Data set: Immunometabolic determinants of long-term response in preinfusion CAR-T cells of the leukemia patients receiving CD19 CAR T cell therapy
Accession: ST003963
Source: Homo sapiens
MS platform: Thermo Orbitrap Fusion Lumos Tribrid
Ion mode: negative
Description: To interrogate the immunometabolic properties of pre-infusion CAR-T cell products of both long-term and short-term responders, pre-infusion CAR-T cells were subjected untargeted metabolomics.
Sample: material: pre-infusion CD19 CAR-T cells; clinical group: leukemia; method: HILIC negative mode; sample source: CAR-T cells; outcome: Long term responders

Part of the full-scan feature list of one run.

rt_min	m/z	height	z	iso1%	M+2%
0.96	186.9336	5.6e4	-	-	-
0.96	199.0238	5.5e4	-	-	-
0.96	182.0091	4.9e4	-	-	-
0.96	71.9985	3.9e4	-	-	-
0.97	253.2174	3.2e5	-	-	-
0.97	291.1998	2.9e5	1	13	-
0.97	273.1271	2.8e5	-	-	-
0.97	305.2156	2.5e5	-	-	-
0.97	295.1374	1.8e5	-	-	-
0.97	277.2172	1.7e5	-	-	-
0.97	285.2708	1.7e5	-	-	-
0.97	413.1970	1.4e5	-	-	-
0.97	299.2016	1.4e5	-	-	-
0.97	184.9382	1.3e5	-	-	-
0.97	135.9710	1.2e5	-	-	-
0.97	81.9721	1.2e5	-	-	-
0.97	667.5347	1.2e5	-	-	-
0.97	113.9943	1.1e5	-	-	-
0.97	251.0955	1.1e5	-	-	-
0.97	695.5655	8.5e4	-	-	-
0.97	407.2568	8.4e4	-	-	-
0.97	180.0343	6.6e4	-	-	-
0.97	290.9971	5.8e4	-	-	-
0.97	166.0407	5.0e4	-	-	-
0.97	144.0668	4.4e4	-	-	-
0.97	181.0537	4.3e4	-	-	-
0.97	79.9573	3.5e4	-	-	-
0.97	140.0718	3.0e4	-	-	-
0.98	126.0197	1.5e5	-	-	-
0.98	227.2014	1.1e5	-	-	-
0.98	152.0354	7.1e4	-	-	-
0.98	149.0096	6.3e4	-	-	-
0.99	118.9270	3.3e5	-	-	-
0.99	433.3172	3.0e5	1	21	-
0.99	653.3025	1.9e5	-	-	-
0.99	213.9635	1.1e5	-	-	-
0.99	225.0617	9.8e4	-	-	-
0.99	475.3795	7.2e4	-	-	-
0.99	192.0237	6.0e4	-	-	-
0.99	162.0421	4.5e4	-	-	-
